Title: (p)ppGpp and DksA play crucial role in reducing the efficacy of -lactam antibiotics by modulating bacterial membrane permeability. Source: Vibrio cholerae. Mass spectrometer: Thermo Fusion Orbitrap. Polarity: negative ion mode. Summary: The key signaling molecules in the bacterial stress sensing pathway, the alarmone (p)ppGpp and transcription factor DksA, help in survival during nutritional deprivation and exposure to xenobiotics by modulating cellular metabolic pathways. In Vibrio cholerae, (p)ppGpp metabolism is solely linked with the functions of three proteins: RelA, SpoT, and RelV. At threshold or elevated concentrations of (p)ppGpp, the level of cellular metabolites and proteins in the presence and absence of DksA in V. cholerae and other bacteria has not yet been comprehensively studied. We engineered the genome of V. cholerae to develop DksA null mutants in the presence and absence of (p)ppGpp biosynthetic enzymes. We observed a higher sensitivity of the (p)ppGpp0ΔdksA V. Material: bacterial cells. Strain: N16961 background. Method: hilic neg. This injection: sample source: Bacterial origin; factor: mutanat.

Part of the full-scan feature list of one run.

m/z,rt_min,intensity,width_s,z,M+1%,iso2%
191.1077,9.39,6.4e3,310,-,-,-
155.0712,9.39,5.3e3,154,-,-,-
112.0232,9.39,4.9e3,131,-,-,-
108.0210,9.39,4.9e3,32,-,-,-
132.0202,9.39,4.8e3,92,-,-,-
522.7792,9.39,4.4e3,34,-,-,-
130.0508,9.42,6.0e3,203,-,-,-
127.0763,9.42,5.0e3,140,-,-,-
221.0667,9.42,5.0e3,139,-,-,-
322.8014,9.42,4.6e3,109,-,-,-
236.8613,9.45,1.2e4,67,-,-,-
232.9790,9.47,4.6e3,60,-,-,-
450.8386,9.50,1.7e4,230,-,-,-
200.0632,9.50,5.6e3,25,-,-,-
622.7492,9.50,5.4e3,81,-,-,-
432.8728,9.53,8.8e3,196,-,-,-
396.8577,9.53,4.8e3,44,-,-,-
101.0242,9.59,4.0e4,16,-,-,-
130.9571,9.62,6.2e3,155,-,-,-
510.8602,9.62,4.9e3,50,-,-,-
540.7457,9.65,6.1e3,27,-,-,-
612.7957,9.65,4.8e3,71,-,-,-
236.9713,9.68,4.8e3,58,-,-,-
474.8834,9.71,1.2e4,336,-,-,-
410.7686,9.71,4.4e3,32,-,-,-
134.0471,9.74,3.9e4,46,-,-,-
370.8907,9.74,8.4e3,85,-,-,-
114.0559,9.74,5.2e3,253,-,-,-
157.0512,9.74,4.5e3,33,-,-,-
132.0202,9.77,5.8e3,12,-,-,-
153.0304,9.80,5.6e3,156,-,-,-
530.7926,9.80,4.7e3,18,-,-,-
130.0872,9.83,1.7e4,593,-,-,-
346.8461,9.83,8.0e3,184,-,-,-
171.8742,9.86,7.4e3,285,-,-,-
107.0249,9.86,4.8e3,81,-,-,-
125.9001,9.86,4.5e3,51,-,-,-
325.1845,9.89,2.3e4,308,-,-,-
176.9810,9.89,4.7e3,108,-,-,-
298.8805,9.89,4.7e3,33,-,-,-
115.0399,9.92,3.4e4,42,-,-,-
143.0712,9.92,3.4e4,60,-,-,-
180.8399,9.92,8.0e3,28,-,-,-
85.0293,9.92,4.9e3,78,-,-,-
117.9546,9.92,4.6e3,60,-,-,-
406.9495,9.92,4.5e3,69,-,-,-
282.2522,9.95,7.0e3,279,-,-,-
442.8258,9.95,6.9e3,176,-,-,-
326.1879,9.98,6.8e3,81,-,-,-
392.7971,9.98,5.5e3,239,-,-,-
136.0515,9.98,4.6e3,23,-,-,-
101.0242,10.00,4.5e4,83,-,-,-
312.9326,10.00,5.7e3,58,-,-,-
238.8011,10.00,5.0e3,26,-,-,-
111.0086,10.03,4.7e3,21,-,-,-
108.0213,10.03,4.5e3,25,-,-,-
98.9667,10.06,5.0e4,14,-,-,-
141.0920,10.06,5.2e3,76,-,-,-
348.7863,10.06,5.1e3,18,-,-,-
144.0664,10.12,5.7e3,343,-,-,-
420.7213,10.12,5.4e3,18,-,-,-
87.0198,10.12,5.0e3,92,-,-,-
127.0011,10.15,4.8e4,17,-,-,-
416.8413,10.15,6.7e3,219,-,-,-
158.9700,10.21,3.1e4,88,-,-,-
452.8365,10.21,1.0e4,164,-,-,-
492.7718,10.21,4.9e3,99,-,-,-
180.8399,10.24,8.1e3,16,-,-,-
120.9276,10.24,5.0e3,99,-,-,-
604.7829,10.24,4.6e3,72,-,-,-
417.3225,10.27,9.7e3,210,-,-,-
135.0309,10.27,5.2e3,30,-,-,-
172.0628,10.27,4.5e3,42,-,-,-
304.8562,10.30,5.1e3,65,-,-,-
127.0011,10.33,4.4e4,18,-,-,-
354.8594,10.33,1.2e4,385,-,-,-
408.8284,10.33,9.6e3,152,-,-,-
402.7556,10.33,4.8e3,26,-,-,-
428.7918,10.39,8.8e3,256,-,-,-
169.0869,10.39,5.2e3,122,-,-,-
143.9784,10.47,5.8e3,256,-,-,-
151.0512,10.47,5.3e3,155,-,-,-
119.9468,10.47,4.9e3,76,-,-,-
112.0232,10.47,4.6e3,25,-,-,-
662.7673,10.50,4.9e3,122,-,-,-
418.7240,10.50,4.5e3,21,-,-,-
380.8895,10.50,4.5e3,16,-,-,-
134.0471,10.53,3.7e4,12,-,-,-
526.7691,10.53,8.1e3,104,-,-,-
153.0304,10.53,4.9e3,28,-,-,-
134.8945,10.56,2.7e4,395,-,-,-
648.7909,10.56,6.4e3,25,-,-,-
297.1532,10.59,1.6e4,408,-,-,-
386.7814,10.59,4.9e3,67,-,-,-
121.0405,10.59,4.5e3,19,-,-,-
127.0011,10.62,3.9e4,9,-,-,-
564.7900,10.62,9.4e3,166,-,-,-
466.8702,10.65,9.4e3,315,-,-,-
108.0215,10.65,5.4e3,39,-,-,-
396.8579,10.68,4.8e3,35,-,-,-
